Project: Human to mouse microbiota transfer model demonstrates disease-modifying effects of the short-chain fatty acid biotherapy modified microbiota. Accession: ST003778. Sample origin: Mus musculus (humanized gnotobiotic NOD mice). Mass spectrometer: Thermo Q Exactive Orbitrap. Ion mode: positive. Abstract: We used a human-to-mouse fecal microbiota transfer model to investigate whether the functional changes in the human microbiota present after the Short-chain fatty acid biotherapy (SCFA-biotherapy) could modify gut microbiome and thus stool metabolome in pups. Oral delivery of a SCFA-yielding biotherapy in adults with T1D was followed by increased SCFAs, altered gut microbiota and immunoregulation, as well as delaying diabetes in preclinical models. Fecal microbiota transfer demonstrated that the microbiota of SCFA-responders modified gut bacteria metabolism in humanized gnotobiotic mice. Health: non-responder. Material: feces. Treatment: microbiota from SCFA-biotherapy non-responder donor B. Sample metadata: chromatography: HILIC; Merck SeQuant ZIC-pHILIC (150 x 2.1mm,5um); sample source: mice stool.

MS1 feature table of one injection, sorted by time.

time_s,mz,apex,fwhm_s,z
1015,180.1236,1.3e6,22,-
1016,320.1097,2.8e6,17,1
1016,495.2309,1.2e6,21,-
1017,584.1596,2.5e6,26,1
1018,216.1712,1.1e6,23,-
1018,250.1486,1.1e6,16,-
1019,437.2407,3.3e6,16,1
1019,308.1280,2.8e6,15,1
1020,287.1011,2.1e6,20,-
1020,204.1349,1.4e6,17,-
1020,346.0841,1.3e6,15,-
1020,389.1924,1.2e6,17,-
1020,262.1516,1.2e6,13,-
1021,279.1557,2.7e6,29,1
1021,277.1038,1.6e6,15,-
1021,396.1988,1.4e6,22,-
1022,265.1300,2.7e6,19,-
1022,233.1507,1.8e6,15,-
1023,190.1192,3.0e6,16,-
1023,563.2305,9.9e5,31,-
1024,449.2402,2.2e6,28,-
1024,420.1979,1.7e6,16,-
1024,395.0734,1.5e6,12,-
1024,275.1606,1.3e6,13,-
1024,218.1254,1.3e6,15,-
1024,235.1294,1.0e6,13,-
1025,319.1222,2.3e6,13,-
1025,379.0999,1.4e6,18,-
1026,264.0917,1.7e6,15,-
1026,273.1576,1.5e6,17,-
1026,345.1650,9.9e5,16,-
1027,637.3160,2.9e6,11,1
1027,327.1477,2.2e6,16,-
1027,301.0438,1.7e6,16,-
1027,343.1870,1.3e6,20,-
1027,302.1719,1.2e6,21,-
1027,362.1686,1.1e6,20,-
1027,717.4682,1.0e6,54,-
1027,369.1775,9.8e5,24,-
1029,377.1307,1.7e6,21,-
1030,452.2251,4.7e6,18,-
1030,293.1713,3.3e6,16,1
1030,272.6588,2.0e6,43,-
1030,391.1469,1.7e6,14,-
1030,333.2142,1.0e6,22,-
1031,335.1577,1.4e6,18,-
1032,402.1629,1.0e6,17,-
1033,255.1709,2.8e6,53,-
1033,216.6144,9.9e5,17,-
1034,544.3107,2.1e6,40,-
1035,684.2558,1.8e6,25,1
1036,424.2052,3.0e6,18,-
1037,327.1229,2.1e6,13,-
1037,387.1624,1.6e6,21,1
1038,146.1544,2.6e6,24,1
1038,209.1397,1.8e6,13,2
1039,262.0927,1.1e6,17,-
1040,222.1092,1.1e6,13,-
1040,361.1849,1.0e6,13,-
1040,365.1677,1.8e6,19,1
1041,425.2142,3.4e6,19,1
1041,277.1763,2.7e6,35,-
1041,344.1570,1.5e6,15,-
1041,422.2138,1.3e6,34,-
1041,191.1033,1.0e6,23,-
1042,453.2074,1.4e6,43,-
1043,176.1036,1.8e6,15,-
1043,347.1233,1.0e6,15,-
1044,230.6119,1.1e6,9,-
1045,422.1710,3.5e6,28,-
1045,242.1869,2.5e6,81,1
1045,228.0509,1.0e6,13,-
1048,400.2082,3.8e6,16,1
1048,162.0766,2.8e6,56,-
1048,160.0762,1.4e6,74,-
1049,383.1240,2.6e6,17,-
1050,329.1574,4.1e6,17,1
1051,160.0973,1.8e6,43,-
1052,330.0940,1.3e6,17,-
1053,481.2159,3.4e6,41,1
1054,224.1135,4.5e6,66,-
1054,270.0727,1.8e6,13,-
1054,173.1655,1.8e6,31,-
1054,200.0561,1.2e6,25,-
1054,178.1079,9.9e5,45,-
1054,299.1727,1.0e6,25,-
1057,277.1038,2.1e6,15,-
1057,390.1995,2.0e6,45,-
1059,267.1572,2.5e6,21,-
1059,404.2153,2.2e6,23,-
1059,430.2199,1.2e6,18,-
1060,243.0747,2.7e6,12,1
1060,245.1505,1.6e6,27,-
1061,291.1556,5.0e6,30,1
1062,235.1295,3.7e6,15,1
1062,227.1010,2.7e6,15,-
1062,438.2088,1.3e6,20,-
1063,463.2214,1.1e6,15,-
1064,130.0866,1.2e6,18,-
1065,331.1260,1.8e6,15,-
1065,374.1202,1.3e6,12,-
1065,388.1841,1.0e6,15,-
1066,335.1567,1.1e6,16,-
1066,488.1980,1.0e6,34,-
1067,424.1926,3.0e6,19,1
1067,320.1822,1.1e6,14,-
1067,276.1197,2.9e6,26,-
1067,325.1609,1.8e6,43,-
1067,405.1741,1.2e6,20,-
1068,228.6144,1.1e6,22,2
1069,260.1373,1.4e6,24,-
1069,379.1833,1.1e6,16,-
1070,138.1030,3.3e6,28,-
1072,307.1620,2.0e6,13,-
1073,456.2210,3.8e6,22,1
1074,248.0771,2.8e6,15,-
1074,416.2027,2.5e6,15,-
1074,262.1405,2.2e6,14,-
1075,233.1250,1.4e6,16,-
1076,291.0827,1.9e6,16,-
1077,471.2194,1.1e6,47,-
1078,237.1604,1.1e6,34,-
1079,351.1766,4.4e6,25,1
1079,249.1451,1.6e6,15,-
1079,148.1813,1.3e6,8,-
1079,310.0758,1.2e6,60,-
1079,295.2021,1.1e6,25,-
1079,202.1250,1.1e6,22,-
1081,148.1159,3.0e6,16,-
1081,265.1914,1.5e6,28,-
1082,295.1507,1.5e6,41,-
1082,290.1464,4.5e6,15,-
1082,148.1535,4.2e6,12,-
1082,148.1211,4.0e6,21,-
1082,148.1433,3.2e6,9,-
1082,348.1922,1.5e6,24,-
1083,188.1764,3.6e6,295,-
1083,254.1504,2.5e6,23,-
1084,294.1816,4.4e6,23,-
1084,149.1310,2.4e6,21,-
1084,324.6795,1.8e6,33,2
1084,425.1409,1.4e6,16,-
1084,228.1800,1.2e6,127,-
1085,220.1549,3.2e6,32,-
1085,144.9825,1.3e6,115,-
1087,148.1458,4.0e6,24,-
1087,147.1131,1.5e6,33,-
1087,148.1834,1.1e6,12,-
1088,323.1972,2.0e6,27,1
1088,148.0870,1.3e6,8,-
1089,148.1496,2.7e6,14,-
1090,148.1110,2.4e6,20,-
1092,148.1569,2.9e6,8,-
1092,116.0821,2.7e6,49,-
1092,361.1401,2.0e6,15,1
1093,376.1834,1.2e6,28,-
1093,296.1755,1.1e6,9,-
1094,383.1230,1.1e6,20,-
1096,346.1767,2.6e6,28,-
1096,148.1460,1.9e6,9,-
1098,362.1672,2.1e6,16,-
1098,276.1962,1.6e6,154,-
1099,229.1553,9.8e5,30,-
1100,425.2141,1.8e6,18,-
1103,238.1556,3.1e6,74,-
1103,92.0707,2.9e6,8,-
1104,295.6740,2.7e6,44,-
1105,290.1720,2.8e6,30,-
1106,215.0169,1.3e6,17,-
1106,231.1710,1.2e6,20,-
1107,280.1766,1.4e6,26,1
1108,188.1162,4.5e6,16,-
1109,210.0615,1.5e6,17,-
1109,256.0308,1.4e6,16,-
1109,375.2225,1.3e6,7,-
1109,264.0722,1.1e6,19,-
1110,267.1571,1.4e6,22,-
1112,202.1557,1.8e6,25,-
1116,330.1819,1.4e6,38,1
1118,92.0708,3.6e6,18,-
1125,92.0708,2.3e6,9,1
1126,375.2128,3.4e6,48,-
1126,392.1308,1.2e6,26,-
1126,199.1197,1.0e6,23,-
1127,355.2232,4.5e6,33,1
1127,106.0865,3.3e6,29,-
1127,378.1149,1.1e6,17,1
1133,277.1772,1.1e6,31,-
1133,304.1659,1.0e6,35,-
1134,116.0709,4.6e6,38,1
1134,143.1183,2.3e6,27,1
1134,187.1631,1.2e6,29,-
1134,126.0916,1.2e6,37,-
1135,293.1712,3.6e6,48,-
1135,320.1821,1.9e6,14,1
1137,241.1553,2.8e6,39,-
1138,260.6571,2.1e6,51,2
1141,281.1865,1.4e6,32,-
1142,118.1229,1.4e6,25,-
1142,193.1343,1.1e6,52,-
